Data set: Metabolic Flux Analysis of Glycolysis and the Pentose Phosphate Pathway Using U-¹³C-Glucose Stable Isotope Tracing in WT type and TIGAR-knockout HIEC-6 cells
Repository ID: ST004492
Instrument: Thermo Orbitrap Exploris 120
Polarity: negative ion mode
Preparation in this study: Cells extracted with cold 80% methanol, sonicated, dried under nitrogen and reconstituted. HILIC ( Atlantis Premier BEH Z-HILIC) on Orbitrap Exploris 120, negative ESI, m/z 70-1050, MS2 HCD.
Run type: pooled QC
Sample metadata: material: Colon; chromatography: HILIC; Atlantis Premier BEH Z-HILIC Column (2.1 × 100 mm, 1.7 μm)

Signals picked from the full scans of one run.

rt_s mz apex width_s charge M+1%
2 154.9474 4.6e5 1 - -
2 119.9470 2.1e5 2 - -
3 158.9391 9.2e5 4 - -
3 117.9287 8.5e5 3 - -
3 141.0169 5.4e5 3 - -
3 163.8403 4.3e5 4 - -
3 119.9470 2.1e5 2 - -
4 141.0169 5.4e5 4 - -
4 136.8917 5.3e5 6 - -
4 73.0295 4.1e5 9 - -
5 172.9579 4.0e5 2 - -
5 118.9269 2.2e5 3 - -
5 163.8403 4.3e5 2 - -
5 146.8634 2.9e5 10 - -
5 158.9391 8.6e5 4 - -
6 154.9474 4.7e5 4 - -
6 172.9579 3.5e5 2 - -
7 163.8403 4.5e5 1 - -
7 114.9341 3.8e5 4 - -
8 101.0608 2.5e5 4 - -
8 117.9287 8.1e5 1 - -
8 154.9474 4.6e5 2 - -
8 172.9579 3.3e5 2 - -
10 158.9391 9.1e5 6 - -
10 114.9341 3.8e5 4 - -
10 154.9474 4.5e5 2 - -
10 168.9894 9.9e5 3 - -
11 136.8917 4.9e5 5 - -
11 101.0608 2.7e5 5 - -
12 117.9287 8.0e5 4 - -
12 114.9341 3.8e5 1 - -
12 85.0043 3.0e5 12 - -
13 141.0169 5.3e5 1 - -
13 163.8403 4.5e5 4 - -
13 114.9341 3.5e5 3 - -
13 171.8853 2.6e5 9 - -
14 234.9758 8.4e5 6 - -
14 154.9474 4.5e5 3 - -
14 163.8403 4.2e5 3 - -
14 146.9660 6.7e5 3 - -
14 119.9470 2.3e5 10 - -
15 168.9893 1.0e6 2 - -
15 146.9660 6.8e5 1 - -
15 158.9391 9.4e5 5 - -
15 172.9579 3.6e5 13 - -
15 119.9470 2.3e5 4 - -
15 117.9287 7.8e5 2 - -
15 101.0608 2.4e5 3 - -
16 146.9660 6.3e5 1 - -
16 114.9341 3.6e5 4 - -
16 190.8594 3.4e5 2 - -
17 136.8920 4.1e5 2 - -
17 168.9894 1.0e6 2 - -
17 160.9357 7.1e5 2 - -
17 118.9269 2.2e5 5 - -
18 117.9287 7.7e5 2 - -
18 154.9474 4.7e5 4 - -
19 146.9660 6.6e5 3 - -
19 146.8634 2.9e5 5 - -
19 168.9894 1.0e6 2 - -
19 154.9474 4.5e5 4 - -
21 190.8593 6.7e5 5 - -
21 141.0169 6.6e5 11 - -
21 433.1405 5.2e5 2 1 21
21 165.0409 3.4e5 2 - -
21 171.8853 3.0e5 8 - -
21 443.2477 2.9e5 1 - -
21 234.9758 1.2e6 7 - -
21 388.1554 1.2e6 2 1 25
21 489.2776 6.4e5 2 1 39
21 73.0295 4.8e5 26 - -
21 343.1702 4.7e5 2 1 27
21 573.2078 3.7e5 2 1 28
21 567.2857 2.6e5 2 - -
21 570.2599 1.9e5 1 - -
21 865.5024 1.4e6 2 1 63
21 163.8403 1.1e6 2 - -
21 848.5348 9.3e5 2 1 46
21 483.2226 9.2e5 2 1 26
21 301.1661 7.2e5 2 - -
21 146.8634 5.7e5 2 - -
21 819.5183 5.0e5 2 1 64
21 91.0221 4.8e5 2 - -
21 375.2425 4.2e5 2 - -
21 585.2080 4.2e5 2 1 36
21 297.0471 3.3e5 3 - -
21 841.5022 3.3e5 2 1 64
21 404.1503 2.7e5 2 - -
21 390.2399 2.6e5 2 - -
21 455.2320 2.6e5 2 - -
21 381.2474 2.5e5 1 - -
21 420.2504 2.4e5 2 - -
21 507.2883 2.4e5 2 - -
21 482.2261 2.1e5 2 - -
21 614.1537 1.9e5 1 - -
21 817.5020 1.9e5 2 - -
21 158.9391 1.4e6 13 - -
21 165.8373 1.2e6 2 - -
21 410.2217 1.1e6 2 1 28
21 250.1449 4.7e5 2 - -
21 277.1660 4.4e5 2 - -
21 437.2406 3.9e5 2 - -
21 167.8344 3.9e5 2 - -
21 427.2004 3.7e5 2 1 31
21 454.1950 3.6e5 2 - -
21 367.2312 2.5e5 2 - -
21 839.4866 2.4e5 1 1 59
21 475.2621 2.2e5 3 - -
21 242.1762 2.1e5 2 - -
22 117.9287 1.2e6 6 - -
22 337.3113 6.9e5 2 1 23
22 114.9341 5.5e5 5 - -
22 205.1598 3.9e5 2 - -
22 365.3424 3.6e5 3 - -
22 118.9269 3.5e5 4 - -
22 714.4523 3.5e5 1 - -
22 413.1970 3.0e5 3 - -
22 233.1547 2.8e5 3 - -
22 529.1204 2.7e5 2 - -
22 449.1735 2.4e5 1 1 31
22 353.2157 2.4e5 3 - -
22 317.1395 2.4e5 3 - -
22 843.5184 2.2e5 2 - -
22 433.2151 2.0e5 2 - -
22 309.2800 1.0e6 2 1 27
22 297.2800 4.3e5 2 - -
22 641.5727 3.7e5 2 - -
22 381.2409 3.6e5 2 - -
22 460.2239 3.3e5 2 - -
22 355.2642 3.3e5 2 - -
22 465.2893 3.2e5 2 - -
22 241.0565 1.9e5 2 - -
22 412.1923 1.8e5 2 - -
22 293.1798 1.7e6 2 - -
22 365.2673 1.5e6 2 1 16
22 613.5413 1.0e6 2 1 42
22 309.1745 9.7e5 3 - -
22 223.1340 9.2e5 2 - -
22 211.1340 8.1e5 2 1 17
22 270.2520 6.6e5 3 - -
22 656.5008 6.2e5 2 1 49
22 295.2643 5.3e5 2 - -
22 363.2517 5.2e5 2 - -
22 395.2439 3.8e5 3 - -
22 331.2643 3.5e5 3 - -
22 892.6062 3.5e5 3 - -
22 337.2055 3.3e5 3 - -
22 700.4364 2.6e5 2 - -
22 141.9238 2.3e5 5 - -
22 167.1442 2.2e5 4 - -
22 381.2316 2.2e5 3 - -
22 70.8162 2.1e5 2 - -
22 611.5256 2.1e5 1 - -
23 305.2486 1.7e6 3 - -
23 155.0269 1.0e6 1 - -
23 585.5100 8.5e5 3 1 50
23 224.0279 8.1e5 6 - -
23 669.4372 6.1e5 2 1 54
23 697.4688 6.0e5 2 1 29
23 307.2642 5.3e5 3 1 30
23 135.8948 4.7e5 7 - -
23 890.5912 4.2e5 3 - -
23 85.0043 4.0e5 7 - -
23 297.3023 3.5e5 3 - -
23 295.2957 2.9e5 2 - -
23 383.1896 2.8e5 4 - -
23 347.2035 2.6e5 3 - -
23 561.4864 2.6e5 3 - -
23 686.4207 2.4e5 2 - -
23 467.3046 1.9e5 3 - -
23 136.8917 1.3e6 6 - -
23 864.5758 7.4e5 3 1 69
23 432.1925 4.7e5 4 - -
23 397.2265 2.6e5 3 - -
23 850.5964 2.4e5 2 - -
23 489.3254 2.4e5 3 - -
23 99.9257 2.2e5 63 - -
23 846.6161 1.9e5 4 - -
23 155.0269 1.5e6 1 - -
23 866.5919 1.3e6 3 1 61
23 241.0492 8.0e5 1 - -
23 341.2697 7.7e5 3 1 28
23 838.5606 5.7e5 3 1 50
23 157.0240 5.0e5 2 - -
23 353.2004 4.6e5 2 - -
23 101.0608 4.3e5 19 - -
23 422.3275 3.9e5 2 - -
23 830.5917 3.3e5 4 - -
23 289.0870 3.3e5 2 - -
23 271.2868 2.1e5 3 - -
23 606.9404 2.1e5 2 - -
23 819.5953 1.2e6 4 1 29
23 840.5760 1.2e6 3 1 58
23 277.2173 9.1e5 3 1 21
23 200.0120 6.0e5 1 - -
23 450.3590 4.8e5 2 - -
23 355.1581 4.7e5 3 - -
23 306.2521 4.4e5 3 - -
23 431.1944 3.7e5 4 - -
23 132.9002 2.9e5 4 - -
